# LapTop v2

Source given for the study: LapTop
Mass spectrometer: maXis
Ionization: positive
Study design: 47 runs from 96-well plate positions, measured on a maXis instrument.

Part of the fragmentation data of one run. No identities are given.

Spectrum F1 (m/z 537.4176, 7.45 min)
mz: [113.0586, 117.0665, 135.1175, 159.1219, 207.1091, 211.0898, 242.8277, 248.0991, 306.1943, 535.3700]
intensity: [0.29, 0.31, 0.29, 0.35, 0.31, 0.45, 0.34, 0.43, 0.30, 1.00]

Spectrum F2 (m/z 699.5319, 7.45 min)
mz: [263.1260, 277.1494, 401.2314, 427.2323, 513.3791, 695.4477, 695.5109, 696.4746, 697.4688, 697.9653]
intensity: [0.23, 0.24, 1.00, 0.32, 0.25, 0.33, 0.29, 0.34, 0.50, 0.28]

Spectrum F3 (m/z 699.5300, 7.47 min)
mz: [223.1272, 400.2155, 401.2295, 447.2587, 463.3272, 514.3796, 629.4676, 695.4586, 696.4578, 697.4741]
intensity: [0.33, 0.33, 0.61, 0.32, 0.32, 0.31, 0.31, 0.48, 0.38, 1.00]

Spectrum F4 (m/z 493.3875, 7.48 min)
mz: [136.0830, 163.1113, 175.0820, 181.0853, 381.2777, 448.2354, 453.3346, 484.5647, 490.3522, 491.3400]
intensity: [0.30, 0.34, 0.29, 0.62, 0.43, 0.40, 1.00, 0.38, 0.38, 0.67]

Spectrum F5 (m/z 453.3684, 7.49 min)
mz: [97.0634, 147.0834, 187.1496, 196.1259, 253.2082, 286.2198, 344.0043, 439.3954, 451.3232, 451.3544]
intensity: [0.52, 0.56, 0.98, 0.53, 0.53, 0.51, 0.51, 0.55, 1.00, 0.53]

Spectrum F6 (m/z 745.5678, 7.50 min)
mz: [189.0861, 205.0829, 215.0796, 246.1136, 393.2063, 485.3741, 675.4457, 742.5467, 743.5025, 743.6080]
intensity: [0.53, 0.70, 0.59, 0.59, 0.72, 0.56, 0.58, 0.53, 1.00, 0.56]

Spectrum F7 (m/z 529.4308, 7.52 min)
mz: [157.0850, 187.1477, 197.1352, 275.1394, 389.3764, 463.3372, 514.3582, 525.8660, 526.3588, 527.3928]
intensity: [0.28, 0.36, 0.27, 0.34, 0.27, 0.36, 0.32, 0.27, 0.33, 1.00]

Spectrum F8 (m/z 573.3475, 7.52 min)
mz: [142.8241, 142.9380, 233.1128, 333.1710, 453.3619, 493.3491, 494.3413, 570.3759, 571.3543, 571.4052]
intensity: [0.32, 0.56, 0.70, 0.33, 0.54, 0.44, 0.43, 0.33, 0.34, 1.00]

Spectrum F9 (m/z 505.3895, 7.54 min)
mz: [123.0534, 131.0887, 147.0882, 204.0380, 223.1297, 251.1272, 279.2051, 419.0449, 453.9617, 503.3656]
intensity: [0.36, 0.37, 0.35, 0.35, 0.80, 0.44, 0.38, 0.36, 0.38, 1.00]

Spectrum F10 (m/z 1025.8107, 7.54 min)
mz: [397.3321, 415.2880, 477.3508, 505.3513, 549.3773, 561.3704, 577.4078, 774.5032, 1021.6807, 1023.6852]
intensity: [0.68, 0.60, 0.59, 1.00, 0.74, 0.73, 0.54, 0.68, 0.78, 0.57]

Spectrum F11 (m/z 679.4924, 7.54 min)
mz: [211.0941, 213.1143, 267.1372, 385.2349, 491.3327, 635.4398, 675.4591, 675.4742, 676.4783, 677.4573]
intensity: [0.72, 0.60, 0.84, 0.51, 0.50, 0.49, 0.62, 0.47, 0.58, 1.00]

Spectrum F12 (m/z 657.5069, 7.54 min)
mz: [139.0762, 157.0844, 227.1289, 305.1583, 361.2255, 469.3534, 483.3605, 654.4818, 655.4495, 655.5052]
intensity: [0.39, 0.36, 0.41, 1.00, 0.32, 0.36, 0.43, 0.29, 0.68, 0.33]

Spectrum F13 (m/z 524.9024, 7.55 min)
mz: [95.0889, 135.0802, 142.9383, 259.1376, 301.1620, 470.8862, 484.3617, 491.3756, 522.3850, 523.3902]
intensity: [0.48, 0.53, 0.90, 0.56, 0.82, 0.50, 0.50, 0.49, 1.00, 0.90]

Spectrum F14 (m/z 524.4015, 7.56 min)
mz: [133.1045, 163.1105, 188.0458, 245.2317, 396.1712, 480.3840, 483.3411, 490.3154, 521.3761, 522.3831]
intensity: [0.21, 0.30, 0.24, 0.21, 0.21, 0.23, 0.56, 0.22, 1.00, 0.26]

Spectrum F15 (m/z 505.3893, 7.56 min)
mz: [195.1015, 203.0282, 225.1304, 281.0991, 305.7312, 327.7659, 333.1340, 364.2814, 440.5092, 503.3665]
intensity: [0.54, 0.51, 0.45, 0.49, 0.45, 0.55, 0.55, 0.60, 0.51, 1.00]

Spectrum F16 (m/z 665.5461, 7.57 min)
mz: [159.1130, 353.2295, 409.2499, 542.4078, 661.3710, 662.3602, 662.4384, 663.3572, 663.4401, 663.4816]
intensity: [0.20, 0.38, 0.24, 0.19, 0.19, 1.00, 0.24, 0.57, 0.41, 0.38]

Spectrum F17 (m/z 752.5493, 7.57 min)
mz: [299.1491, 353.3055, 573.5012, 681.4805, 748.5261, 749.4091, 749.5199, 749.7758, 750.4120, 750.4992]
intensity: [0.16, 0.37, 0.13, 0.13, 0.47, 1.00, 0.53, 0.15, 0.68, 0.51]

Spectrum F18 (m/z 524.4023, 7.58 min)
mz: [142.9376, 163.1101, 171.0964, 483.3369, 485.3613, 521.3302, 521.3828, 522.3848, 522.4192, 522.5280]
intensity: [1.00, 0.35, 0.34, 0.47, 0.40, 0.38, 0.52, 0.79, 0.43, 0.36]

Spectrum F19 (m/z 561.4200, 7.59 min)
mz: [197.0852, 249.1114, 305.1314, 493.3553, 524.3728, 524.8627, 525.8871, 558.4224, 559.3796, 559.4953]
intensity: [0.23, 1.00, 0.37, 0.22, 0.34, 0.27, 0.21, 0.40, 0.22, 0.32]

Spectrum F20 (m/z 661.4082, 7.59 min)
mz: [142.9385, 195.0624, 239.0842, 353.2296, 541.4103, 542.4072, 543.4122, 547.3685, 557.4033, 659.4518]
intensity: [0.39, 0.33, 0.18, 0.33, 1.00, 0.53, 0.15, 0.18, 0.19, 0.70]

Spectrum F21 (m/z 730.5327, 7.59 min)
mz: [365.1359, 647.4661, 648.4739, 661.3475, 665.4967, 727.4782, 727.5613, 728.4937, 728.5650, 728.9951]
intensity: [0.09, 0.12, 0.10, 0.11, 0.11, 0.10, 0.27, 0.73, 0.22, 1.00]

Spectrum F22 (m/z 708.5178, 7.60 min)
mz: [216.1104, 263.1674, 365.1343, 614.9207, 704.4911, 705.3828, 705.4623, 705.4912, 706.3868, 706.4964]
intensity: [0.03, 0.04, 0.06, 0.03, 0.19, 1.00, 0.17, 0.17, 0.62, 0.07]

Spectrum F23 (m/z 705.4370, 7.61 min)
mz: [142.9396, 239.0827, 240.0957, 463.3377, 585.4343, 586.4302, 625.4255, 701.4860, 702.4564, 703.4949]
intensity: [0.07, 0.07, 0.05, 0.05, 0.20, 0.09, 0.05, 0.05, 0.07, 1.00]

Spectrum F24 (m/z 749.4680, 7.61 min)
mz: [142.9360, 211.0942, 251.1222, 379.2763, 548.4740, 629.4598, 630.4648, 686.4477, 746.5078, 747.5237]
intensity: [0.18, 0.16, 0.13, 0.14, 0.14, 0.73, 0.57, 0.18, 0.30, 1.00]

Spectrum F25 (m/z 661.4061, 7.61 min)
mz: [142.9386, 195.0588, 237.0672, 283.1145, 541.4030, 542.4143, 581.4125, 645.4653, 658.4632, 659.4709]
intensity: [0.11, 0.09, 0.05, 0.05, 0.19, 0.07, 0.08, 0.06, 0.08, 1.00]

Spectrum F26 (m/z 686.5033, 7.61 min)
mz: [249.1491, 347.1725, 385.2332, 387.2586, 415.2726, 683.4672, 683.5230, 684.4536, 684.4763, 684.9606]
intensity: [0.26, 0.25, 0.30, 0.21, 0.34, 1.00, 0.30, 0.38, 0.48, 0.24]

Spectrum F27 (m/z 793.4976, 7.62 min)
mz: [142.9365, 351.2152, 499.2800, 591.4257, 673.4811, 674.4800, 789.5303, 790.5366, 791.5292, 791.5645]
intensity: [0.30, 0.28, 0.30, 0.30, 0.79, 0.62, 0.41, 0.53, 1.00, 0.39]

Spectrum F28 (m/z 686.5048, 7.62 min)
mz: [163.9756, 262.1102, 385.2306, 389.2209, 435.2012, 603.4420, 683.4786, 684.4545, 684.4696, 684.9484]
intensity: [0.49, 0.66, 0.82, 0.57, 0.78, 0.98, 0.91, 1.00, 0.99, 0.59]

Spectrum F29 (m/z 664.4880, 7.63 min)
mz: [193.1204, 353.2287, 405.2267, 407.2426, 549.3799, 660.4747, 661.3572, 661.4655, 662.3574, 662.4655]
intensity: [0.18, 0.40, 0.13, 0.16, 0.18, 0.25, 0.68, 1.00, 0.43, 0.58]

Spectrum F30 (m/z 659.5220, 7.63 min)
mz: [94.0196, 141.0545, 193.0551, 333.1605, 361.2350, 375.1989, 419.2320, 541.4062, 644.4239, 657.4615]
intensity: [0.52, 0.48, 0.48, 0.52, 0.75, 0.90, 0.57, 0.92, 0.56, 1.00]
